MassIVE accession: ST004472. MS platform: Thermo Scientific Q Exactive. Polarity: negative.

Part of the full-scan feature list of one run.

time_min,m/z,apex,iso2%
13.96,784.786,1.9e5,-
13.96,160.949,1.8e5,-
13.96,356.940,1.8e5,-
13.96,289.995,1.7e5,-
13.96,192.957,1.6e5,-
13.96,189.051,1.4e5,-
13.96,356.922,1.4e5,-
13.96,236.861,1.2e5,-
13.96,542.008,1.2e5,-
13.96,352.867,1.2e5,-
13.96,387.971,1.0e5,-
13.99,588.833,7.7e5,36
13.99,332.867,6.8e5,-
13.99,292.914,5.6e5,-
13.99,686.810,5.4e5,-
13.99,137.996,5.1e5,-
13.99,648.852,4.7e5,-
13.99,430.844,4.5e5,-
13.99,646.875,3.9e5,-
13.99,252.892,3.6e5,-
13.99,526.822,3.3e5,-
13.99,143.970,3.2e5,-
13.99,96.990,2.9e5,-
13.99,492.835,2.7e5,-
13.99,613.139,2.6e5,-
13.99,268.947,2.3e5,-
13.99,98.964,2.3e5,-
13.99,97.959,2.1e5,-
13.99,624.800,2.0e5,-
13.99,386.836,2.0e5,-
13.99,484.813,1.9e5,-
13.99,234.891,1.9e5,-
13.99,134.916,1.8e5,-
13.99,590.811,1.8e5,-
13.99,604.864,1.7e5,-
13.99,448.846,1.6e5,-
13.99,401.130,1.6e5,-
13.99,651.095,1.6e5,-
13.99,254.836,1.4e5,-
13.99,454.880,1.4e5,-
13.99,296.882,1.3e5,-
13.99,528.802,1.3e5,-
13.99,388.911,1.2e5,-
13.99,116.959,1.2e5,-
13.99,288.859,1.1e5,-
13.99,352.731,1.1e5,-
14.02,171.006,5.4e5,-
14.02,174.016,4.1e5,-
14.02,274.177,2.6e5,-
14.02,160.993,2.4e5,-
14.02,341.108,1.5e5,-
14.02,454.917,1.2e5,-
14.05,392.017,4.3e5,-
14.05,606.013,3.1e5,-
14.05,429.972,3.0e5,-
14.05,858.054,3.0e5,-
14.05,706.999,2.9e5,-
14.05,744.955,1.7e5,-
14.05,675.986,1.4e5,-
14.05,608.019,1.2e5,-
14.07,252.485,5.9e5,-
14.07,568.057,5.7e5,-
14.07,565.047,5.2e5,-
14.07,603.002,3.6e5,-
14.07,570.063,3.1e5,-
14.07,300.049,2.9e5,-
14.07,798.032,2.8e5,-
14.07,700.057,2.4e5,-
14.07,304.061,2.3e5,-
14.07,342.016,1.2e5,-
14.10,338.066,8.4e5,-
14.10,134.047,7.2e5,-
14.10,376.906,6.8e5,-
14.10,94.980,6.2e5,-
14.10,540.052,6.1e5,-
14.10,323.028,5.7e5,-
14.10,158.939,4.1e5,-
14.10,490.913,4.1e5,-
14.10,532.924,3.7e5,-
14.10,375.038,3.5e5,-
14.10,376.022,3.4e5,-
14.10,216.919,3.3e5,-
14.10,314.896,3.2e5,-
14.10,474.882,3.1e5,-
14.10,842.080,2.8e5,-
14.10,436.945,2.7e5,-
14.10,394.935,2.4e5,-
14.10,196.994,2.3e5,-
14.10,296.958,2.3e5,-
14.10,284.098,2.0e5,-
14.10,121.040,1.7e5,-
14.10,280.927,1.5e5,-
14.10,168.027,1.3e5,-
14.10,240.973,1.1e5,-
14.12,744.103,8.9e5,-
14.12,221.030,7.7e5,-
14.12,360.932,7.5e5,-
14.12,474.940,6.8e5,-
14.12,516.950,6.8e5,-
14.12,463.977,3.7e5,-
14.12,87.009,3.4e5,-
14.12,458.908,3.4e5,-
14.12,593.049,3.2e5,-
14.12,540.911,3.0e5,-
14.12,220.944,2.4e5,-
14.12,614.927,2.2e5,-
14.12,545.979,2.0e5,-
14.12,298.922,1.7e5,-
14.12,313.080,1.3e5,-
14.12,225.061,1.2e5,-
14.15,275.124,8.0e5,-
14.15,333.059,7.8e5,-
14.15,442.934,6.4e5,-
14.15,328.058,5.5e5,-
14.15,622.915,4.3e5,-
14.15,180.041,4.3e5,-
14.15,120.016,4.1e5,-
14.15,180.037,3.6e5,-
14.15,359.064,3.4e5,-
14.15,598.953,3.4e5,-
14.15,704.917,3.2e5,-
14.15,125.024,3.0e5,-
14.15,826.107,2.8e5,-
14.15,261.059,2.8e5,-
14.15,200.945,2.7e5,-
14.15,360.048,2.6e5,-
14.15,181.035,2.5e5,-
14.15,584.958,2.3e5,-
14.15,384.950,2.3e5,-
14.15,204.970,2.1e5,-
14.15,282.948,1.8e5,-
14.15,137.027,1.8e5,-
14.15,176.044,1.7e5,-
14.15,287.100,1.5e5,-
14.15,306.981,1.5e5,-
14.15,251.989,1.4e5,-
14.15,460.962,1.4e5,-
14.15,100.009,1.3e5,-
14.15,215.032,1.3e5,-
14.15,412.166,1.3e5,-
14.15,214.033,1.2e5,-
14.15,267.090,1.1e5,-
14.17,200.054,8.5e5,-
14.17,413.170,7.8e5,-
14.17,606.940,7.3e5,-
14.17,524.937,6.6e5,-
14.17,353.149,6.3e5,-
14.17,448.003,6.3e5,-
14.17,680.956,5.5e5,-
14.17,540.968,5.3e5,-
14.17,297.106,4.9e5,-
14.17,197.048,2.9e5,-
14.17,258.047,2.4e5,-
14.17,786.921,2.3e5,-
14.17,583.983,2.3e5,-
14.17,535.083,2.1e5,-
14.17,227.064,1.9e5,-
14.17,166.983,1.8e5,-
14.17,548.956,1.7e5,-
14.17,289.010,1.7e5,-
14.17,466.953,1.7e5,-
14.17,192.988,1.5e5,-
14.17,113.024,1.5e5,-
14.17,402.740,1.5e5,-
14.17,203.032,1.4e5,-
14.17,140.009,1.3e5,-
14.17,388.984,1.1e5,-
14.19,688.944,6.9e5,-
14.19,303.011,6.0e5,-
14.19,629.010,4.0e5,-
14.19,268.041,3.4e5,-
14.19,607.027,3.3e5,-
14.19,579.026,3.2e5,-
14.19,156.028,3.1e5,-
14.19,292.019,3.0e5,-
14.19,300.001,2.7e5,-
14.19,601.008,2.6e5,-
14.19,622.990,2.5e5,-
14.19,201.020,2.2e5,-
14.19,410.061,2.1e5,-
14.19,236.015,2.1e5,-
14.19,282.056,1.8e5,-
14.19,198.074,1.7e5,-
14.19,215.014,1.6e5,-
14.19,448.019,1.5e5,-
14.19,340.050,1.5e5,-
14.19,486.982,1.4e5,-
14.19,403.255,1.0e5,-
14.21,305.197,8.2e5,-
14.21,425.080,7.3e5,-
14.21,387.276,4.1e5,-
14.21,852.949,3.4e5,-
14.21,712.961,2.2e5,-
14.21,934.950,2.0e5,-
14.21,584.979,1.9e5,-
14.21,400.071,1.8e5,-
14.21,310.991,1.5e5,-
14.23,746.985,7.2e5,-
14.23,122.022,6.0e5,-
14.23,447.062,5.5e5,-
14.23,770.946,5.0e5,-
14.23,368.976,4.0e5,-
14.23,828.988,4.0e5,-
14.23,530.006,3.7e5,-
14.23,450.979,3.4e5,-
14.23,606.997,3.4e5,-
14.23,623.981,2.4e5,-
14.23,612.008,2.4e5,-
14.23,495.172,2.2e5,-
14.23,117.928,2.0e5,-
14.23,705.984,1.9e5,-
14.23,942.939,1.8e5,-
14.23,212.090,1.8e5,-
14.23,794.965,1.7e5,-
14.25,836.977,7.7e5,-
14.25,264.016,7.5e5,-
14.25,918.979,5.0e5,-
14.25,568.984,4.5e5,-
14.25,614.985,4.2e5,-
14.25,532.981,4.0e5,-
14.27,762.959,3.6e5,-
14.27,435.151,2.9e5,-
14.27,844.962,2.4e5,-
14.27,141.123,1.4e5,-
14.29,191.019,3.0e5,-
14.29,350.044,2.7e5,-
14.29,396.908,2.5e5,-
14.29,294.983,2.5e5,-
14.29,649.099,2.2e5,-
14.29,200.972,2.0e5,-
14.31,585.042,4.9e5,-
14.31,693.063,4.3e5,-
14.31,544.038,4.2e5,-
14.31,775.066,3.6e5,-
14.31,671.081,3.3e5,-
14.31,144.024,3.1e5,-
14.31,627.976,2.8e5,-
14.31,675.026,2.1e5,-
14.31,262.980,2.0e5,-
14.31,570.959,1.8e5,-
14.31,491.014,1.8e5,-
14.33,276.949,6.0e5,-
14.33,923.097,5.0e5,-
14.33,96.938,4.9e5,-
14.33,265.042,4.6e5,-
14.33,149.055,2.9e5,-
14.33,283.028,2.9e5,-
14.33,317.057,2.8e5,-
14.33,708.044,2.7e5,-
14.33,74.024,2.6e5,-
14.33,488.008,2.6e5,-
14.33,667.042,2.6e5,-
14.33,328.048,2.5e5,-
14.33,347.046,2.2e5,-
14.35,505.987,8.8e5,-
14.35,194.946,8.5e5,-
14.35,398.020,8.5e5,-
14.35,439.022,8.0e5,-
14.35,614.019,6.7e5,-
14.35,480.023,6.5e5,-
14.35,521.024,5.4e5,-
14.35,469.350,4.4e5,-
14.35,790.948,4.2e5,-
14.35,626.041,3.9e5,-
14.35,98.974,3.8e5,-
14.35,562.026,3.6e5,-
14.35,795.961,3.2e5,-
14.35,258.913,2.6e5,-
14.35,198.917,2.6e5,-
14.35,670.949,2.5e5,-
14.35,293.485,2.2e5,-
14.35,616.496,1.3e5,-
14.35,306.195,1.2e5,-
14.38,320.913,8.6e5,-
14.38,140.959,5.0e5,-
14.38,573.017,4.8e5,-
14.38,358.952,4.5e5,-
14.38,141.066,4.4e5,-
14.38,263.475,4.2e5,-
14.38,424.981,4.0e5,-
14.38,520.480,3.1e5,-
14.38,238.910,2.7e5,-
14.38,440.872,2.6e5,-
14.38,591.451,2.5e5,-
14.38,141.053,2.1e5,-
14.38,522.874,1.2e5,-
14.40,648.925,5.7e5,-
14.40,730.928,5.0e5,-
14.40,468.446,4.3e5,-
14.40,227.086,3.6e5,-
14.40,775.968,3.5e5,-
14.40,479.479,3.4e5,-
14.40,160.962,3.0e5,-
14.40,681.938,2.7e5,-
14.40,588.945,2.3e5,-
14.40,614.061,1.3e5,-
14.42,670.907,8.8e5,-
14.42,580.958,8.6e5,-
14.42,242.965,8.5e5,-
14.42,424.898,8.4e5,-
14.42,566.922,7.1e5,-
14.42,708.945,6.4e5,-
14.42,651.009,5.2e5,-
14.42,96.939,5.2e5,-
14.42,894.932,4.5e5,-
14.42,260.892,4.3e5,-
14.42,755.954,4.1e5,-
14.42,774.891,3.7e5,-
14.42,307.997,2.9e5,-
14.42,225.994,2.8e5,-
14.42,532.015,2.8e5,-
14.42,856.895,2.7e5,-
14.42,558.935,2.7e5,-
14.42,604.877,2.5e5,-
14.42,599.936,2.5e5,-
14.42,457.954,1.6e5,-
14.44,506.900,8.9e5,-
14.44,562.970,7.2e5,-
14.44,539.957,6.4e5,-
14.44,498.955,6.3e5,-
14.44,812.931,6.2e5,-
14.44,752.910,5.8e5,-
14.44,673.951,5.5e5,-
14.44,141.074,5.4e5,-
14.44,662.961,4.5e5,-
14.44,591.950,3.8e5,-
14.44,561.481,3.6e5,-
14.44,629.947,3.4e5,-
14.44,602.483,3.3e5,-
14.44,180.976,3.2e5,-
14.44,845.988,2.7e5,-
14.44,592.492,2.4e5,-
14.44,529.986,1.5e5,-
14.44,340.916,1.4e5,-
14.44,716.959,1.2e5,-
14.46,82.003,5.8e5,-
14.46,816.966,3.1e5,-
14.46,265.074,3.0e5,-
14.46,834.912,1.5e5,-
14.46,550.450,1.5e5,-
14.46,722.983,1.5e5,-
14.46,653.462,1.5e5,-
14.46,364.738,1.4e5,-
14.46,78.936,1.2e5,-
14.48,732.014,6.9e5,-
14.48,621.960,6.2e5,-
14.48,856.977,4.3e5,-
14.48,284.962,4.0e5,-
14.48,155.032,2.7e5,-
14.48,804.987,2.5e5,-
14.48,400.071,1.6e5,-
14.48,203.032,1.5e5,-
14.51,846.028,6.5e5,-
14.51,890.981,6.1e5,-
14.51,817.007,5.7e5,-
14.51,652.960,4.1e5,-
14.51,526.987,4.0e5,-
14.51,763.985,3.2e5,-
14.51,976.935,3.1e5,-
14.51,318.068,3.0e5,-
14.51,779.958,2.9e5,-
14.51,902.960,2.4e5,-
14.51,703.962,2.1e5,-
14.51,622.461,1.6e5,-
14.51,374.004,1.5e5,-
14.51,292.011,1.2e5,-
14.51,551.491,1.1e5,-
14.53,715.957,5.7e5,-
14.53,715.497,4.4e5,-
14.53,686.476,3.9e5,-
14.53,604.473,3.6e5,-
14.53,750.979,3.3e5,-
14.53,820.960,3.2e5,-
14.53,140.009,2.4e5,-
14.53,697.955,1.2e5,-
14.55,726.976,8.6e5,-
14.55,198.975,6.1e5,-
14.55,570.986,4.3e5,-
14.55,509.988,4.2e5,-
14.55,844.962,4.1e5,-
14.55,764.026,3.9e5,-
14.55,778.991,3.5e5,-
14.55,723.024,3.5e5,-
14.55,97.026,2.8e5,-
14.55,910.990,2.8e5,-
14.55,534.493,2.6e5,-
14.55,653.001,1.6e5,-
14.55,633.495,1.5e5,-
14.57,931.981,3.7e5,-
14.57,128.004,3.7e5,-
14.57,149.055,3.0e5,-
14.57,563.011,2.5e5,-
14.57,886.987,2.4e5,-
14.60,569.005,5.6e5,-
14.60,124.001,4.8e5,-
14.60,608.047,2.8e5,-
14.60,861.962,2.5e5,-
14.60,787.986,2.4e5,-
14.60,734.013,1.3e5,-
14.62,977.019,5.1e5,-
